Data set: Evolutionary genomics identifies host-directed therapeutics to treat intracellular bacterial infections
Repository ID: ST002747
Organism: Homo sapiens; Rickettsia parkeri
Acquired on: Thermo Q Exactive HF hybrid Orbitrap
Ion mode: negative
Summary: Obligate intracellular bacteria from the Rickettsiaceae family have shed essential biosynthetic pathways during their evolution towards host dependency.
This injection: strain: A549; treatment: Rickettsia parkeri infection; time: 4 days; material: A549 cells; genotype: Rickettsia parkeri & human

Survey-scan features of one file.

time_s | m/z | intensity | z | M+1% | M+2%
527 | 369.000 | 1.9e5 | - | - | -
527 | 297.942 | 1.5e5 | - | - | -
527 | 146.923 | 1.3e5 | - | - | -
527 | 116.928 | 1.2e5 | - | - | -
528 | 146.077 | 8.1e5 | - | - | -
528 | 365.049 | 3.9e5 | 1 | 15 | -
528 | 375.061 | 2.6e5 | - | - | -
528 | 243.028 | 2.0e5 | - | - | -
528 | 286.188 | 1.8e5 | 1 | 18 | -
528 | 321.142 | 5.6e5 | 1 | 12 | -
528 | 324.160 | 1.7e5 | - | - | -
529 | 344.086 | 6.5e5 | 1 | 10 | -
529 | 92.007 | 3.4e5 | - | - | -
529 | 421.066 | 2.4e5 | - | - | -
529 | 237.084 | 1.5e5 | - | - | -
529 | 343.124 | 1.4e5 | - | - | -
529 | 235.942 | 1.2e5 | - | - | -
529 | 219.099 | 7.8e5 | 1 | 10 | -
529 | 272.065 | 4.8e5 | - | - | -
529 | 349.184 | 3.5e5 | - | - | -
529 | 181.132 | 2.8e5 | - | - | -
529 | 210.065 | 2.7e5 | - | - | -
529 | 117.019 | 1.6e5 | - | - | -
529 | 267.146 | 1.5e5 | - | - | -
529 | 212.062 | 1.1e5 | - | - | -
529 | 175.072 | 9.4e5 | 1 | 8 | -
529 | 242.076 | 2.7e5 | - | - | -
529 | 320.019 | 2.3e5 | 1 | 15 | -
529 | 249.025 | 1.2e5 | - | - | -
529 | 426.022 | 9.1e4 | - | - | -
530 | 355.136 | 1.6e5 | - | - | -
530 | 144.943 | 1.3e5 | - | - | -
530 | 326.109 | 1.3e5 | - | - | -
530 | 294.047 | 1.2e5 | - | - | -
530 | 136.863 | 1.1e6 | - | - | -
530 | 90.987 | 2.6e5 | - | - | -
530 | 138.860 | 1.7e5 | - | - | -
530 | 277.033 | 1.5e5 | - | - | -
530 | 91.005 | 1.5e5 | - | - | -
530 | 189.932 | 1.4e5 | - | - | -
530 | 354.152 | 1.2e5 | - | - | -
530 | 177.034 | 1.1e5 | - | - | -
531 | 242.052 | 1.3e6 | 1 | 7 | -
531 | 293.049 | 3.7e5 | - | - | -
531 | 202.083 | 1.4e5 | - | - | -
531 | 98.907 | 1.1e5 | - | - | -
531 | 124.040 | 9.2e4 | - | - | -
531 | 394.112 | 1.7e5 | - | - | -
532 | 282.036 | 1.9e5 | - | - | -
532 | 313.974 | 1.7e5 | - | - | -
532 | 312.026 | 1.4e5 | - | - | -
534 | 61.988 | 1.1e6 | - | - | -
534 | 89.024 | 9.5e5 | - | - | -
534 | 160.842 | 9.2e5 | 1 | 3 | 97
534 | 164.836 | 2.9e5 | - | - | -
534 | 344.075 | 2.2e5 | 1 | 14 | 42
534 | 180.900 | 1.8e5 | - | - | -
534 | 187.861 | 1.5e5 | - | - | -
534 | 264.882 | 1.0e5 | - | - | -
535 | 258.916 | 1.9e5 | - | - | -
535 | 286.188 | 1.1e5 | - | - | -
535 | 180.973 | 9.5e4 | - | - | -
535 | 258.182 | 9.3e4 | - | - | -
536 | 400.080 | 1.1e5 | - | - | -
536 | 201.136 | 1.0e6 | 1 | 7 | -
536 | 90.988 | 2.3e5 | - | - | -
536 | 164.957 | 1.9e5 | - | - | -
536 | 170.871 | 1.5e5 | - | - | -
536 | 172.868 | 9.6e4 | - | - | -
537 | 377.086 | 7.9e5 | - | - | -
537 | 387.115 | 7.2e5 | 1 | 16 | 2
537 | 404.105 | 4.1e5 | 1 | 15 | -
537 | 379.083 | 2.4e5 | - | - | -
537 | 336.859 | 1.6e5 | - | - | -
538 | 196.894 | 2.3e5 | - | - | -
538 | 61.988 | 9.4e5 | - | - | -
538 | 288.120 | 7.2e5 | 1 | 11 | -
538 | 91.006 | 2.6e5 | - | - | -
538 | 91.020 | 2.3e5 | - | - | -
538 | 189.858 | 9.2e4 | - | - | -
539 | 91.019 | 2.0e5 | - | - | -
540 | 379.101 | 5.6e5 | 1 | 11 | 31
540 | 131.046 | 2.6e5 | - | - | -
540 | 406.120 | 1.5e5 | 1 | 14 | -
540 | 389.130 | 1.5e5 | 1 | 15 | -
540 | 270.931 | 1.3e5 | - | - | -
540 | 343.020 | 9.7e4 | - | - | -
540 | 91.006 | 2.2e5 | - | - | -
540 | 221.903 | 1.7e5 | - | - | -
540 | 268.983 | 1.5e5 | - | - | -
540 | 238.994 | 1.3e5 | - | - | -
540 | 301.033 | 9.4e4 | - | - | -
540 | 341.004 | 9.2e4 | - | - | -
540 | 248.922 | 9.1e4 | - | - | -
540 | 444.033 | 2.8e5 | 1 | 14 | -
540 | 414.043 | 2.4e5 | - | - | -
540 | 175.072 | 2.1e5 | - | - | -
540 | 445.981 | 1.9e5 | 1 | 16 | -
540 | 367.065 | 1.7e5 | - | - | -
540 | 518.070 | 1.4e5 | - | - | -
541 | 167.997 | 1.2e6 | 1 | 2 | -
541 | 91.020 | 2.5e5 | - | - | -
541 | 237.019 | 1.1e5 | - | - | -
541 | 365.049 | 1.1e5 | - | - | -
542 | 302.052 | 3.3e5 | 1 | 14 | -
542 | 404.053 | 9.7e5 | 1 | 12 | 4
542 | 653.140 | 6.4e5 | 1 | 25 | 7
542 | 478.090 | 6.3e5 | 1 | 13 | -
542 | 476.075 | 4.9e5 | 1 | 13 | -
542 | 153.000 | 3.7e5 | - | - | -
542 | 635.143 | 2.6e5 | 1 | 27 | -
542 | 502.135 | 1.7e5 | - | - | -
542 | 348.061 | 9.4e4 | - | - | -
543 | 78.959 | 8.5e5 | - | - | -
543 | 203.067 | 8.2e5 | 1 | 9 | -
543 | 359.996 | 7.8e5 | 1 | 10 | 14
543 | 76.520 | 4.5e5 | - | - | -
543 | 76.521 | 3.7e5 | - | - | -
543 | 272.089 | 3.6e5 | - | - | -
543 | 667.080 | 2.6e5 | 1 | 29 | 23
543 | 87.009 | 2.6e5 | - | - | -
543 | 217.083 | 2.4e5 | - | - | -
543 | 447.005 | 1.8e5 | - | - | -
543 | 369.072 | 1.0e5 | - | - | -
543 | 675.122 | 9.1e4 | - | - | -
543 | 328.058 | 9.6e5 | 1 | 13 | 4
543 | 536.096 | 1.4e5 | - | - | -
543 | 150.093 | 1.2e5 | - | - | -
543 | 427.983 | 1.0e5 | - | - | -
543 | 457.973 | 1.0e5 | - | - | -
543 | 426.036 | 9.8e4 | - | - | -
544 | 249.055 | 1.7e5 | - | - | -
545 | 445.158 | 7.1e5 | 1 | 18 | -
545 | 114.056 | 4.5e5 | - | - | -
545 | 397.065 | 2.7e5 | 1 | 14 | -
545 | 514.038 | 2.4e5 | - | - | -
545 | 613.139 | 2.1e5 | 1 | 22 | -
545 | 244.952 | 1.6e5 | - | - | -
545 | 233.936 | 9.6e4 | - | - | -
545 | 363.034 | 8.8e5 | 1 | 12 | -
545 | 488.045 | 6.9e5 | 1 | 17 | -
545 | 338.989 | 3.6e5 | - | - | -
545 | 261.898 | 3.3e5 | 1 | 17 | -
545 | 148.964 | 3.1e5 | - | - | -
545 | 247.093 | 3.0e5 | 1 | 11 | -
545 | 90.987 | 2.4e5 | - | - | -
545 | 266.900 | 2.4e5 | - | - | -
545 | 258.182 | 2.1e5 | - | - | -
545 | 307.903 | 1.7e5 | - | - | -
545 | 630.113 | 1.2e5 | - | - | -
545 | 511.107 | 9.5e4 | - | - | -
545 | 415.076 | 9.5e4 | - | - | -
546 | 336.973 | 4.7e5 | 1 | 8 | -
546 | 361.018 | 3.2e5 | 1 | 9 | -
546 | 193.035 | 3.2e5 | - | - | -
546 | 422.953 | 2.2e5 | - | - | -
546 | 391.016 | 1.9e5 | - | - | -
546 | 246.941 | 1.6e5 | - | - | -
546 | 188.957 | 1.2e5 | - | - | -
546 | 396.994 | 8.8e5 | 1 | 9 | -
546 | 647.065 | 2.2e5 | - | - | -
546 | 553.049 | 1.3e5 | - | - | -
546 | 116.035 | 1.2e5 | - | - | -
547 | 134.865 | 1.3e6 | - | - | -
547 | 136.863 | 4.6e5 | - | - | -
547 | 359.003 | 3.9e5 | - | - | -
547 | 80.758 | 9.3e4 | - | - | -
547 | 196.894 | 6.7e5 | - | - | -
547 | 154.027 | 3.1e5 | - | - | -
547 | 122.985 | 2.5e5 | - | - | -
547 | 242.900 | 2.1e5 | - | - | -
547 | 362.929 | 8.0e5 | - | - | -
548 | 424.966 | 8.4e5 | - | - | -
548 | 259.023 | 3.7e5 | - | - | -
548 | 776.364 | 4.1e5 | - | - | -
548 | 79.966 | 2.7e5 | - | - | -
548 | 80.963 | 8.0e5 | - | - | -
548 | 588.858 | 6.2e5 | - | - | -
549 | 490.881 | 8.8e5 | - | - | -
549 | 97.726 | 7.0e5 | - | - | -
549 | 867.898 | 6.5e5 | - | - | -
549 | 97.727 | 6.5e5 | - | - | -
549 | 840.310 | 6.3e5 | - | - | -
549 | 742.334 | 5.9e5 | - | - | -
549 | 880.786 | 7.0e5 | - | - | -
549 | 88.040 | 7.0e5 | - | - | -
549 | 195.716 | 4.7e5 | - | - | -
549 | 194.181 | 3.7e5 | - | - | -
549 | 79.967 | 3.4e5 | - | - | -
550 | 230.007 | 1.3e6 | - | - | -
550 | 83.998 | 2.6e5 | - | - | -
550 | 510.859 | 7.4e5 | - | - | -
550 | 391.905 | 5.8e5 | - | - | -
550 | 194.930 | 8.9e5 | - | - | -
550 | 97.239 | 7.3e5 | - | - | -
550 | 96.701 | 7.3e5 | - | - | -
551 | 791.321 | 9.0e5 | - | - | -
551 | 134.943 | 6.3e5 | - | - | -
552 | 78.956 | 4.9e5 | - | - | -
552 | 346.843 | 8.8e5 | - | - | -
